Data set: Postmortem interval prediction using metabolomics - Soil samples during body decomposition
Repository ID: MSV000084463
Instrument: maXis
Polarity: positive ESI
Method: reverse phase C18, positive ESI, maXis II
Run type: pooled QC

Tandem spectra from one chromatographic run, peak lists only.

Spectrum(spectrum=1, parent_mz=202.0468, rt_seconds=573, Mz=[202.0492, 173.0398, 167.1045, 87.0362, 87.0213], h=[1.00, 0.09, 0.08, 0.10, 0.04])

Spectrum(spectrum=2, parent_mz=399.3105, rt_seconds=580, Mz=[397.2842, 394.9239, 339.1846, 338.1070, 337.1099, 337.0535, 323.1484, 290.1408, 139.1149], h=[0.29, 0.18, 0.23, 0.56, 1.00, 0.33, 0.10, 0.16, 0.30])

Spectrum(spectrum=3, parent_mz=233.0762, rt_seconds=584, Mz=[233.0790, 190.9069, 190.8276, 188.9362, 175.0385], h=[1.00, 0.06, 0.05, 0.06, 0.05])

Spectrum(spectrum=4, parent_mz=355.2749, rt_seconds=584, Mz=[355.2794, 353.1818, 302.2205, 289.0955, 221.1128], h=[1.00, 0.10, 0.05, 0.11, 0.11])

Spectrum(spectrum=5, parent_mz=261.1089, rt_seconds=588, Mz=[259.1555, 203.0191], h=[1.00, 0.35])

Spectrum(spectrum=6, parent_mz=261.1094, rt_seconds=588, Mz=[261.1085, 243.1115], h=[1.00, 0.10])

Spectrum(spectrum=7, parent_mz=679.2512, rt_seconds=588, Mz=[367.1334, 366.1369, 366.1040, 366.0483, 365.1329, 338.1013, 338.0558, 337.1001], h=[0.04, 0.22, 0.06, 0.04, 1.00, 0.15, 0.03, 0.54])

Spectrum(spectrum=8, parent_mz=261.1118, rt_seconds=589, Mz=[259.0978, 258.7581, 245.1704], h=[1.00, 0.16, 0.46])

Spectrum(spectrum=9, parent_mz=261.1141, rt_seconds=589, Mz=[261.1154, 256.8003, 212.9943, 175.9762, 90.9735], h=[1.00, 0.06, 0.03, 0.09, 0.15])

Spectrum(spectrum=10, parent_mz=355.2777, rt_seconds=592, Mz=[355.2816, 297.1369, 287.0472, 285.2069, 277.2002, 222.0675, 216.8981, 156.9704, 80.9445], h=[1.00, 0.08, 0.06, 0.08, 0.09, 0.10, 0.16, 0.08, 0.08])

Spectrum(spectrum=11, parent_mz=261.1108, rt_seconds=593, Mz=[259.2374, 105.0705], h=[0.50, 1.00])

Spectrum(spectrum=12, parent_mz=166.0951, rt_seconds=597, Mz=[166.0989, 83.9241], h=[1.00, 0.11])

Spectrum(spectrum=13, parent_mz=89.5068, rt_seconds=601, Mz=[87.5055, 87.0029, 84.0001], h=[0.11, 1.00, 0.09])
